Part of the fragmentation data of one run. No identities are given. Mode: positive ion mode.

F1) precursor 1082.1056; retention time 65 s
**strong (15-100%)** 144.0810; 145.0852; 161.1084
**weak (0-15%)** 118.0691; 143.0688; 144.1228; 157.0846; 162.1084; 922.0292; 923.0249

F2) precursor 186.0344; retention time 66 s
**strong (15-100%)** 102.9972; 145.0073; 163.0200; 181.0282
**weak (0-15%)** 98.9758; 121.0067; 139.0176; 161.0651; 164.0318

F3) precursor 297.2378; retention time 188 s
**strong (15-100%)** 144.0796; 157.0221; 163.0206; 165.0445; 171.0981; 239.0934; 240.1015; 241.1116; 245.8871; 257.2498; 266.1068; 272.0684; 297.2401

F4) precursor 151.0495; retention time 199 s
**strong (15-100%)** 99.0158; 107.0460; 115.0515; 120.0461; 121.0473; 124.0359; 136.9372; 137.0417; 146.0474; 148.0625

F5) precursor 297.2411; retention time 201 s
**strong (15-100%)** 107.0607; 119.0333; 127.0326; 139.0345; 148.0867; 165.0477; 226.0880; 231.0452; 238.0865; 239.0925; 240.1016; 241.1069; 266.1139; 272.0725

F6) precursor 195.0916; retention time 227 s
**strong (15-100%)** 195.0927
**weak (0-15%)** 132.9603; 134.0273; 135.0573; 136.9324; 141.9841; 142.9478; 149.1363; 151.0510; 167.0789; 168.0772; 178.0585; 193.0842; 193.1543

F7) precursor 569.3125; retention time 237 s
**strong (15-100%)** 569.3149
**weak (0-15%)** 259.1019; 314.9780; 489.0376

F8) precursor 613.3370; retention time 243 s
**strong (15-100%)** 613.3420
**weak (0-15%)** 179.0791; 223.0960; 311.2518; 469.6539; 509.1595

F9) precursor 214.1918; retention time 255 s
**strong (15-100%)** 142.9530; 214.1916
**weak (0-15%)** 95.0853; 110.0742; 130.9939; 132.9585; 137.1326; 150.9691; 152.0626; 173.0312; 173.0939; 173.9607; 191.9741; 196.1851

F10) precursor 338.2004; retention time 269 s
**strong (15-100%)** 138.0636; 148.0649; 219.9564; 229.1848; 250.1563; 293.1721; 338.2006
**weak (0-15%)** 226.9611

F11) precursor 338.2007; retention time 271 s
**strong (15-100%)** 184.0800; 206.1260; 293.1711; 335.1201; 338.2027

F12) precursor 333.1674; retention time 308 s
**strong (15-100%)** 333.1678
**weak (0-15%)** 128.0379; 147.0838; 149.0606; 151.1125; 158.0784; 163.0791; 163.1143; 164.1117; 215.1383; 245.1099; 295.0740; 303.1829; 331.1573

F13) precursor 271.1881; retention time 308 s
**strong (15-100%)** 271.1882
**weak (0-15%)** 119.0903; 141.1062; 163.0625; 169.0777; 169.1548; 173.1305; 235.1357; 246.1333; 251.0889; 252.1920; 269.1335

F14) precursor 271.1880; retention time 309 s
**strong (15-100%)** 271.1888
**weak (0-15%)** 102.9809; 137.1348; 159.0845; 195.1329; 212.1636; 214.1839; 215.1123; 269.1066; 269.1544; 269.1766

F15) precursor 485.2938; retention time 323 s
**strong (15-100%)** 227.1419; 261.1096; 262.1151; 327.1869; 337.2556; 338.2528; 394.1121; 412.2894; 413.2761; 430.2903; 448.2999; 466.3155; 470.2917
**weak (0-15%)** 191.0936

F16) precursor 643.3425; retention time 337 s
**strong (15-100%)** 333.1679; 334.1725; 335.1841; 337.1041; 337.2550
**weak (0-15%)** 223.1490; 331.1540; 412.2916; 466.3134; 477.2871; 485.2928; 485.7866; 488.2919; 504.2603

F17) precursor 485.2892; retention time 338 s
**strong (15-100%)** 213.1645; 227.1436; 227.1781; 319.2451; 337.2523; 412.2859; 413.2794; 430.2914; 431.2980; 448.3067; 449.3088; 466.3180; 467.3207; 485.2935

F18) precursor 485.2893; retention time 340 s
**strong (15-100%)** 149.1365; 211.1522; 223.0928; 229.1606; 261.1076; 337.2513; 412.2844; 430.2938; 431.3009; 448.3044; 449.3107; 466.3174; 470.2886; 485.2956

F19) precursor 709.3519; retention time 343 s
**strong (15-100%)** 163.1123; 297.1031; 357.0934; 375.1021; 393.1124; 483.2032; 484.2068; 505.1432; 541.1629; 597.2269; 598.2332; 653.2891; 654.2964; 709.3530

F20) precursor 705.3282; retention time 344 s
**strong (15-100%)** 261.0805; 279.0905; 297.0998; 375.0986; 393.1127; 483.2072; 484.2097; 541.1624; 597.2283; 653.2898
**weak (0-15%)** 163.1109; 298.1033; 357.0930; 505.1435

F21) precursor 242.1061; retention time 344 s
**strong (15-100%)** 98.9746; 139.0727; 149.0613; 167.0677; 167.1053; 192.0379; 199.0550; 205.0167; 207.0732; 209.0526; 223.0268; 223.1654; 225.0811; 240.1527

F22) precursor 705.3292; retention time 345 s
**strong (15-100%)** 261.0805; 279.0896; 297.1010; 375.1038; 483.2054; 484.2092; 597.2354
**weak (0-15%)** 163.1103; 333.1649; 387.1509; 393.1136; 541.1635; 635.2817; 653.2881

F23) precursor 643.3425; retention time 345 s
**strong (15-100%)** 333.1681; 334.1692; 335.1844; 337.1063
**weak (0-15%)** 338.1083

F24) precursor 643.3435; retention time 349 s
**strong (15-100%)** 333.1666; 334.1678; 335.1828; 337.1052
**weak (0-15%)** 217.1501; 279.0971; 297.1006; 329.2007; 331.1571; 332.2206; 343.1144; 353.1455; 477.3608; 595.3264

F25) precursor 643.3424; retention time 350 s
**strong (15-100%)** 333.1669; 334.1689; 335.1808; 337.1055
**weak (0-15%)** 149.0595; 194.0566; 237.1284; 297.0953; 332.2060; 336.1681; 337.1689; 345.1510; 346.2307; 599.2873

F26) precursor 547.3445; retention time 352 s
**strong (15-100%)** 333.1670; 334.1697; 337.1042
**weak (0-15%)** 131.0870; 223.1017; 237.1451; 277.1844; 281.1845; 335.1821; 470.9133; 473.3114; 492.8894; 545.2619; 545.3888

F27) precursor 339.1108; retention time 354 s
**strong (15-100%)** 337.1062
**weak (0-15%)** 231.0946; 305.6911; 313.1917; 337.1973

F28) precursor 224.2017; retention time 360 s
**strong (15-100%)** 149.0240; 150.0270; 177.0540; 224.2027
**weak (0-15%)** 121.0280; 133.0988; 139.0022; 154.1198; 176.0739; 178.0564; 179.1438; 197.1610; 207.1783; 222.1834

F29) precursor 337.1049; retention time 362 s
**strong (15-100%)** 335.1837; 337.1055
**weak (0-15%)** 132.0820; 149.0283; 151.1113; 187.1559; 196.1288; 198.9867; 279.0913; 291.1966; 293.1698; 297.1111; 335.2545; 335.2903

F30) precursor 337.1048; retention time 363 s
**strong (15-100%)** 335.1835; 337.1050
**weak (0-15%)** 134.1034; 171.1432; 210.8835; 224.2045; 277.2267; 287.1486; 291.1934; 293.1712; 294.1641; 309.7414; 335.1164; 335.2950

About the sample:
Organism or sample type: Tunicata
Mass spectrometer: Bruker Maxis qTOF
Preparation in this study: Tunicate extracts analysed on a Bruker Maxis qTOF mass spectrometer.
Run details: material: tunicate extract; setting: South Africa marine collection; method: Bruker Maxis qTOF
Study: South African Tunicate Collection
MassIVE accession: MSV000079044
